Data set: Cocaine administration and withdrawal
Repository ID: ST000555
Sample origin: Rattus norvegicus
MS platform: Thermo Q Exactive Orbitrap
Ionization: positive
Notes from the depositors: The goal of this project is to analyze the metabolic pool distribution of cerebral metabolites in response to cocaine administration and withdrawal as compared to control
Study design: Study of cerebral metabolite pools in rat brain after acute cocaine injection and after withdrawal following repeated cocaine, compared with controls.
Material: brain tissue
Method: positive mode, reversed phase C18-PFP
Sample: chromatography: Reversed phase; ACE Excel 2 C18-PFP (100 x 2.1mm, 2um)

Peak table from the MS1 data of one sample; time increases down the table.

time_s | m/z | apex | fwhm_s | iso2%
304 | 563.6 | 3.0e4 | 2 | -
304 | 361.2 | 2.7e4 | 4 | -
305 | 216.4 | 9.8e4 | 2 | -
305 | 233.2 | 5.7e4 | 12 | -
305 | 558.2 | 3.6e4 | 3 | -
305 | 357.2 | 2.9e4 | 4 | -
305 | 559.4 | 2.6e4 | 6 | -
305 | 389.2 | 6.8e4 | 2 | -
305 | 339.2 | 6.3e4 | 2 | -
305 | 391.2 | 3.8e4 | 6 | -
305 | 482.9 | 3.6e4 | 3 | -
306 | 401.4 | 2.9e4 | 2 | -
306 | 519.8 | 8.3e4 | 3 | -
306 | 459.3 | 5.5e4 | 3 | -
306 | 592.3 | 2.5e4 | 5 | -
307 | 454.1 | 7.8e4 | 2 | -
307 | 302.1 | 6.7e4 | 3 | -
307 | 268.6 | 5.4e4 | 2 | -
307 | 400.4 | 4.5e4 | 4 | -
307 | 523.4 | 3.9e4 | 3 | -
307 | 373.2 | 3.5e4 | 8 | -
307 | 545.4 | 3.3e4 | 2 | -
307 | 348.2 | 2.9e4 | 13 | -
307 | 503.3 | 2.8e4 | 5 | -
307 | 554.2 | 2.5e4 | 4 | -
307 | 325.0 | 1.0e5 | 1 | -
307 | 525.3 | 4.9e4 | 4 | -
307 | 426.4 | 4.9e4 | 2 | -
307 | 539.4 | 4.6e4 | 5 | -
307 | 582.0 | 2.6e4 | 9 | -
307 | 520.5 | 3.4e4 | 4 | -
307 | 538.2 | 3.1e4 | 6 | -
307 | 619.5 | 3.0e4 | 4 | -
307 | 412.2 | 2.9e4 | 7 | -
307 | 328.3 | 2.7e4 | 6 | -
307 | 427.6 | 2.6e4 | 4 | -
307 | 523.1 | 2.6e4 | 8 | -
308 | 179.3 | 6.4e4 | 3 | -
308 | 388.2 | 3.2e4 | 16 | -
308 | 430.3 | 2.9e4 | 5 | -
308 | 417.3 | 2.8e4 | 6 | -
308 | 577.8 | 2.5e4 | 3 | -
308 | 244.1 | 1.1e5 | 4 | -
308 | 228.3 | 9.2e4 | 2 | -
308 | 251.2 | 8.4e4 | 3 | -
308 | 277.2 | 8.3e4 | 3 | -
308 | 329.3 | 4.7e4 | 8 | -
308 | 616.3 | 3.3e4 | 4 | -
308 | 621.4 | 2.9e4 | 6 | -
308 | 447.6 | 2.7e4 | 2 | -
308 | 449.3 | 2.7e4 | 10 | -
308 | 511.3 | 2.6e4 | 7 | -
309 | 351.2 | 3.3e4 | 5 | -
309 | 535.6 | 2.9e4 | 5 | -
309 | 225.2 | 6.9e4 | 2 | -
309 | 276.1 | 5.6e4 | 6 | -
309 | 265.2 | 5.3e4 | 6 | -
309 | 340.6 | 2.9e4 | 3 | -
309 | 595.3 | 2.8e4 | 6 | -
309 | 266.1 | 2.6e4 | 5 | -
309 | 586.6 | 2.6e4 | 4 | -
309 | 349.2 | 2.5e4 | 9 | -
310 | 236.2 | 7.7e4 | 3 | -
310 | 353.6 | 6.2e4 | 3 | -
310 | 259.2 | 5.8e4 | 5 | -
310 | 428.3 | 5.4e4 | 2 | -
310 | 327.2 | 5.0e4 | 5 | -
310 | 345.1 | 4.1e4 | 4 | -
310 | 322.2 | 3.4e4 | 4 | -
310 | 367.3 | 2.8e4 | 5 | -
310 | 589.4 | 2.7e4 | 1 | -
310 | 646.4 | 6.1e4 | 2 | -
310 | 377.3 | 5.6e4 | 2 | -
310 | 378.0 | 5.2e4 | 3 | -
310 | 455.8 | 4.7e4 | 2 | -
310 | 384.1 | 4.4e4 | 2 | -
310 | 649.2 | 4.2e4 | 1 | -
310 | 376.2 | 4.1e4 | 7 | -
310 | 575.4 | 3.6e4 | 6 | -
310 | 911.2 | 3.5e4 | 3 | -
310 | 670.2 | 3.1e4 | 2 | -
310 | 881.5 | 2.7e4 | 12 | -
310 | 594.3 | 2.6e4 | 5 | -
310 | 599.2 | 2.6e4 | 6 | -
310 | 383.2 | 6.3e4 | 2 | -
310 | 298.2 | 4.4e4 | 5 | -
310 | 382.3 | 4.1e4 | 5 | -
310 | 598.2 | 3.6e4 | 2 | -
310 | 465.2 | 2.5e4 | 3 | -
311 | 320.1 | 7.7e4 | 2 | -
311 | 466.2 | 5.3e4 | 2 | -
311 | 574.3 | 3.8e4 | 3 | -
311 | 393.3 | 2.6e4 | 17 | -
311 | 294.0 | 9.1e4 | 2 | -
311 | 331.4 | 8.6e4 | 3 | -
311 | 297.2 | 7.3e4 | 3 | -
311 | 296.2 | 6.7e4 | 2 | -
311 | 650.5 | 3.5e4 | 3 | -
311 | 467.2 | 3.4e4 | 5 | -
311 | 482.4 | 3.0e4 | 7 | -
311 | 626.2 | 2.9e4 | 2 | -
311 | 387.2 | 2.8e4 | 6 | -
311 | 638.3 | 2.7e4 | 7 | -
311 | 628.2 | 2.7e4 | 3 | -
312 | 96.1 | 1.0e5 | 2 | -
312 | 105.0 | 6.7e4 | 15 | -
312 | 88.2 | 3.2e4 | 17 | -
312 | 441.1 | 3.0e4 | 6 | -
312 | 534.2 | 2.9e4 | 3 | -
312 | 568.7 | 2.8e4 | 9 | -
312 | 358.0 | 2.7e4 | 4 | -
312 | 513.2 | 2.6e4 | 5 | -
312 | 489.3 | 2.6e4 | 9 | -
312 | 343.2 | 6.8e4 | 4 | -
312 | 431.4 | 4.7e4 | 3 | -
312 | 674.4 | 4.0e4 | 3 | -
312 | 341.2 | 3.9e4 | 9 | -
312 | 536.3 | 3.3e4 | 3 | -
312 | 457.5 | 3.2e4 | 7 | -
312 | 250.3 | 2.9e4 | 13 | -
312 | 535.2 | 2.8e4 | 6 | -
312 | 464.2 | 2.7e4 | 30 | -
312 | 432.3 | 2.5e4 | 4 | -
312 | 232.1 | 2.5e4 | 11 | -
313 | 249.2 | 7.2e4 | 3 | -
313 | 456.5 | 5.9e4 | 3 | -
313 | 440.3 | 5.3e4 | 2 | -
313 | 452.2 | 3.7e4 | 3 | -
313 | 617.7 | 3.3e4 | 2 | -
313 | 533.4 | 3.0e4 | 8 | -
313 | 558.4 | 2.9e4 | 6 | -
313 | 654.5 | 2.8e4 | 4 | -
313 | 568.1 | 2.6e4 | 4 | -
313 | 193.2 | 3.4e4 | 7 | -
313 | 405.3 | 2.8e4 | 10 | -
313 | 365.3 | 3.7e4 | 3 | -
314 | 360.0 | 7.9e4 | 2 | -
314 | 423.2 | 5.6e4 | 6 | -
314 | 366.2 | 3.3e4 | 5 | -
314 | 550.4 | 2.5e4 | 2 | -
314 | 314.1 | 1.1e5 | 2 | -
314 | 319.2 | 5.3e4 | 4 | -
314 | 281.2 | 3.6e4 | 16 | -
314 | 490.3 | 2.5e4 | 8 | -
315 | 337.6 | 6.7e4 | 4 | -
315 | 268.1 | 5.2e4 | 3 | -
315 | 580.4 | 2.8e4 | 5 | -
315 | 149.1 | 5.7e4 | 3 | -
315 | 425.3 | 4.1e4 | 2 | -
315 | 613.1 | 4.1e4 | 5 | -
315 | 429.4 | 3.8e4 | 2 | -
315 | 91.2 | 3.7e4 | 6 | -
315 | 577.6 | 3.4e4 | 19 | -
315 | 641.1 | 3.2e4 | 4 | -
315 | 606.8 | 2.9e4 | 2 | -
315 | 737.7 | 2.8e4 | 3 | -
315 | 561.9 | 2.7e4 | 14 | -
315 | 656.5 | 2.7e4 | 2 | -
315 | 296.5 | 2.6e4 | 3 | -
315 | 406.1 | 2.5e4 | 7 | -
316 | 445.3 | 5.6e4 | 6 | -
316 | 422.1 | 4.9e4 | 3 | -
316 | 392.2 | 4.5e4 | 3 | -
316 | 406.4 | 2.8e4 | 4 | -
316 | 571.2 | 2.6e4 | 5 | -
316 | 409.4 | 2.5e4 | 4 | -
316 | 430.2 | 2.5e4 | 8 | -
316 | 436.3 | 2.5e4 | 2 | -
316 | 461.2 | 1.1e5 | 2 | -
316 | 420.1 | 4.9e4 | 3 | -
316 | 463.3 | 4.8e4 | 4 | -
316 | 690.4 | 2.5e4 | 3 | -
316 | 646.1 | 5.5e4 | 4 | -
316 | 648.3 | 4.1e4 | 2 | -
316 | 473.3 | 2.5e4 | 4 | -
317 | 255.0 | 8.4e4 | 2 | -
317 | 280.1 | 7.4e4 | 3 | -
317 | 278.5 | 7.1e4 | 2 | -
317 | 299.2 | 5.9e4 | 3 | -
317 | 271.2 | 5.1e4 | 4 | -
317 | 191.2 | 4.9e4 | 4 | -
317 | 296.2 | 4.4e4 | 5 | -
317 | 166.1 | 3.9e4 | 8 | -
317 | 287.3 | 3.6e4 | 5 | -
317 | 485.8 | 3.0e4 | 4 | -
317 | 616.7 | 2.7e4 | 3 | -
317 | 655.8 | 2.7e4 | 6 | -
317 | 795.5 | 2.7e4 | 4 | -
317 | 638.7 | 2.6e4 | 5 | -
317 | 573.2 | 2.5e4 | 8 | -
317 | 538.2 | 4.6e4 | 2 | -
317 | 274.1 | 3.7e4 | 24 | -
317 | 560.2 | 3.4e4 | 7 | -
317 | 790.4 | 3.0e4 | 4 | -
317 | 539.3 | 2.9e4 | 6 | -
317 | 598.2 | 2.6e4 | 6 | -
317 | 404.4 | 2.6e4 | 4 | -
317 | 541.3 | 2.5e4 | 8 | -
318 | 399.2 | 6.8e4 | 3 | -
318 | 458.1 | 3.7e4 | 3 | -
318 | 421.3 | 3.7e4 | 4 | -
318 | 602.4 | 3.3e4 | 7 | -
318 | 514.3 | 2.8e4 | 2 | -
318 | 619.7 | 3.8e4 | 4 | -
318 | 536.1 | 2.8e4 | 5 | -
319 | 340.2 | 9.5e4 | 2 | -
319 | 167.1 | 8.9e4 | 6 | -
319 | 522.5 | 7.2e4 | 3 | -
319 | 345.3 | 5.7e4 | 3 | -
319 | 395.3 | 3.7e4 | 6 | -
319 | 129.2 | 3.5e4 | 7 | -
319 | 225.2 | 3.4e4 | 3 | -
319 | 525.0 | 2.8e4 | 6 | -
319 | 342.3 | 2.7e4 | 11 | -
319 | 490.8 | 2.6e4 | 2 | -
319 | 310.2 | 5.6e4 | 2 | -
319 | 264.2 | 5.1e4 | 3 | -
319 | 269.2 | 5.0e4 | 4 | -
319 | 390.1 | 4.1e4 | 3 | -
319 | 286.2 | 3.6e4 | 5 | -
319 | 513.8 | 3.6e4 | 3 | -
319 | 524.0 | 3.5e4 | 3 | -
319 | 160.3 | 3.5e4 | 6 | -
319 | 223.2 | 3.3e4 | 6 | -
319 | 311.3 | 2.9e4 | 3 | -
319 | 507.2 | 2.8e4 | 6 | -
320 | 101.2 | 1.0e5 | 14 | -
320 | 371.4 | 6.3e4 | 3 | -
320 | 631.3 | 4.3e4 | 3 | -
320 | 308.2 | 4.1e4 | 5 | -
320 | 664.5 | 3.1e4 | 4 | -
320 | 234.1 | 3.1e4 | 7 | -
320 | 596.4 | 3.0e4 | 11 | -
320 | 358.2 | 2.8e4 | 7 | -
320 | 537.9 | 2.7e4 | 2 | -
320 | 486.2 | 2.6e4 | 6 | -
320 | 95.6 | 2.6e4 | 4 | -
320 | 493.0 | 2.5e4 | 4 | -
320 | 289.4 | 1.1e5 | 3 | -
320 | 273.2 | 5.9e4 | 4 | -
320 | 295.2 | 5.6e4 | 4 | -
320 | 260.1 | 3.2e4 | 6 | -
320 | 634.1 | 3.1e4 | 6 | -
320 | 621.5 | 2.9e4 | 8 | -
320 | 348.1 | 2.8e4 | 5 | -
320 | 265.2 | 2.6e4 | 7 | -
321 | 257.1 | 1.1e5 | 3 | -
321 | 718.3 | 7.5e4 | 2 | -
321 | 300.1 | 6.0e4 | 8 | -
321 | 906.0 | 4.7e4 | 4 | -
321 | 881.8 | 4.0e4 | 6 | -
321 | 396.3 | 4.0e4 | 4 | -
321 | 605.6 | 3.1e4 | 12 | -
321 | 555.1 | 3.1e4 | 5 | -
321 | 352.2 | 3.0e4 | 6 | -
321 | 582.3 | 2.8e4 | 3 | -
321 | 510.7 | 2.7e4 | 3 | -
321 | 723.6 | 2.6e4 | 5 | -
321 | 639.3 | 3.3e4 | 5 | -
321 | 353.3 | 3.0e4 | 4 | -
321 | 270.3 | 2.9e4 | 6 | -
321 | 484.4 | 2.8e4 | 4 | -
321 | 529.3 | 2.5e4 | 5 | -
321 | 309.3 | 5.2e4 | 2 | -
321 | 636.2 | 3.3e4 | 5 | -
321 | 613.5 | 3.2e4 | 9 | -
321 | 394.3 | 2.6e4 | 9 | -
321 | 403.4 | 2.5e4 | 5 | -
322 | 303.3 | 5.2e4 | 3 | -
322 | 662.3 | 4.9e4 | 3 | -
322 | 312.2 | 4.2e4 | 3 | -
322 | 317.2 | 3.7e4 | 3 | -
322 | 357.2 | 3.3e4 | 9 | -
322 | 638.4 | 6.0e4 | 5 | -
322 | 488.2 | 5.8e4 | 2 | -
322 | 532.5 | 5.3e4 | 3 | -
322 | 444.5 | 4.8e4 | 2 | -
322 | 405.4 | 4.6e4 | 2 | -
322 | 535.7 | 4.5e4 | 5 | -
322 | 400.3 | 4.3e4 | 2 | -
322 | 576.4 | 3.5e4 | 2 | -
322 | 620.5 | 3.2e4 | 4 | -
322 | 509.5 | 2.8e4 | 6 | -
322 | 515.2 | 2.8e4 | 5 | -
322 | 661.3 | 2.6e4 | 8 | -
323 | 637.5 | 6.2e4 | 4 | -
323 | 610.3 | 5.5e4 | 4 | -
323 | 491.4 | 4.5e4 | 3 | -
323 | 564.2 | 4.2e4 | 2 | -
323 | 565.4 | 4.2e4 | 2 | -
323 | 599.2 | 2.6e4 | 3 | -
323 | 501.3 | 7.8e4 | 2 | -
323 | 522.2 | 7.3e4 | 3 | -
323 | 550.0 | 4.0e4 | 7 | -
324 | 534.1 | 1.1e5 | 2 | -
324 | 533.4 | 1.1e5 | 2 | -
324 | 494.1 | 1.0e5 | 3 | -
324 | 535.2 | 9.3e4 | 2 | -
324 | 236.4 | 8.5e4 | 2 | -
324 | 244.4 | 7.4e4 | 2 | -
324 | 497.2 | 6.1e4 | 2 | -
324 | 237.2 | 5.8e4 | 2 | -
324 | 464.5 | 5.1e4 | 2 | -
324 | 548.9 | 4.7e4 | 3 | -
324 | 548.2 | 4.1e4 | 5 | -
324 | 460.1 | 3.9e4 | 7 | -
324 | 246.2 | 3.4e4 | 5 | -
324 | 517.7 | 3.3e4 | 3 | -
324 | 629.3 | 3.2e4 | 3 | -
324 | 514.2 | 2.7e4 | 5 | -
324 | 228.5 | 6.3e4 | 2 | -
324 | 245.3 | 3.5e4 | 3 | -
324 | 541.2 | 3.2e4 | 5 | -
324 | 477.2 | 2.9e4 | 2 | -
324 | 537.4 | 2.9e4 | 5 | -
324 | 517.3 | 2.8e4 | 10 | -
324 | 498.3 | 3.9e4 | 6 | -
324 | 476.2 | 3.7e4 | 4 | -
325 | 614.3 | 4.6e4 | 3 | -
325 | 790.2 | 3.3e4 | 2 | -
325 | 368.2 | 6.8e4 | 2 | -
325 | 373.3 | 6.3e4 | 2 | -
325 | 443.5 | 4.2e4 | 10 | -
325 | 557.8 | 2.5e4 | 5 | -
326 | 96.4 | 6.8e4 | 4 | -
326 | 535.9 | 4.3e4 | 3 | -
326 | 302.2 | 3.6e4 | 4 | -
326 | 538.2 | 3.2e4 | 7 | -
326 | 448.1 | 3.2e4 | 3 | -
326 | 367.4 | 3.2e4 | 3 | -
326 | 592.4 | 2.7e4 | 6 | -
326 | 559.8 | 2.6e4 | 5 | -
326 | 487.6 | 2.5e4 | 2 | -
326 | 316.2 | 5.6e4 | 4 | -
326 | 474.4 | 4.4e4 | 3 | -
326 | 638.2 | 4.2e4 | 5 | -
326 | 315.4 | 3.6e4 | 5 | -
326 | 323.3 | 3.5e4 | 4 | -
326 | 516.3 | 3.3e4 | 15 | -
326 | 427.3 | 3.2e4 | 5 | -
326 | 665.4 | 3.1e4 | 3 | -
326 | 674.4 | 3.0e4 | 5 | -
326 | 733.8 | 2.9e4 | 2 | -
326 | 719.4 | 9.2e4 | 2 | -
326 | 480.5 | 3.5e4 | 5 | -
326 | 585.0 | 3.1e4 | 7 | -
326 | 810.3 | 3.0e4 | 3 | -
326 | 272.1 | 3.0e4 | 3 | -
326 | 390.3 | 2.9e4 | 3 | -
326 | 380.3 | 2.8e4 | 3 | -
326 | 482.4 | 2.8e4 | 3 | -
326 | 568.7 | 2.8e4 | 4 | -
326 | 572.3 | 2.7e4 | 4 | -
326 | 514.7 | 2.6e4 | 6 | -
326 | 475.4 | 2.6e4 | 4 | -
326 | 290.2 | 2.6e4 | 11 | -
326 | 404.1 | 2.5e4 | 3 | -
326 | 727.6 | 2.5e4 | 8 | -
326 | 617.2 | 2.5e4 | 4 | -
327 | 114.2 | 6.6e4 | 5 | -
327 | 689.4 | 6.3e4 | 6 | -
327 | 678.5 | 6.2e4 | 3 | -
327 | 317.5 | 4.9e4 | 3 | -
327 | 722.5 | 4.8e4 | 3 | -
327 | 603.3 | 4.6e4 | 2 | -
327 | 766.4 | 4.3e4 | 3 | -
327 | 639.3 | 4.2e4 | 3 | -
327 | 436.4 | 4.0e4 | 3 | -
327 | 606.3 | 3.6e4 | 12 | -
327 | 684.4 | 3.5e4 | 3 | -
327 | 630.4 | 3.5e4 | 3 | -
327 | 461.6 | 3.4e4 | 3 | -
327 | 239.3 | 3.1e4 | 4 | -
327 | 309.3 | 2.9e4 | 5 | -
327 | 512.4 | 2.8e4 | 3 | -
327 | 388.1 | 2.8e4 | 3 | -
327 | 997.4 | 2.7e4 | 3 | -
327 | 854.5 | 2.6e4 | 2 | -
327 | 721.9 | 2.5e4 | 3 | -
327 | 544.4 | 1.1e5 | 2 | -
327 | 590.4 | 8.5e4 | 3 | -
327 | 634.4 | 8.0e4 | 3 | -
327 | 282.8 | 5.9e4 | 6 | -
327 | 636.3 | 5.1e4 | 5 | -
327 | 566.4 | 4.8e4 | 2 | -
327 | 268.8 | 4.1e4 | 4 | -
327 | 509.5 | 3.1e4 | 12 | -
327 | 410.3 | 2.8e4 | 5 | -
328 | 546.4 | 1.0e5 | 2 | -
328 | 414.2 | 6.7e4 | 3 | -
328 | 551.3 | 5.1e4 | 4 | -
328 | 463.4 | 5.0e4 | 3 | -
328 | 278.2 | 4.3e4 | 3 | -
328 | 415.4 | 3.8e4 | 3 | -
328 | 658.3 | 3.3e4 | 13 | -
328 | 322.3 | 2.7e4 | 6 | -
328 | 473.3 | 2.7e4 | 6 | -
328 | 555.5 | 2.6e4 | 5 | -
328 | 485.5 | 2.6e4 | 10 | -
328 | 458.3 | 8.6e4 | 2 | -
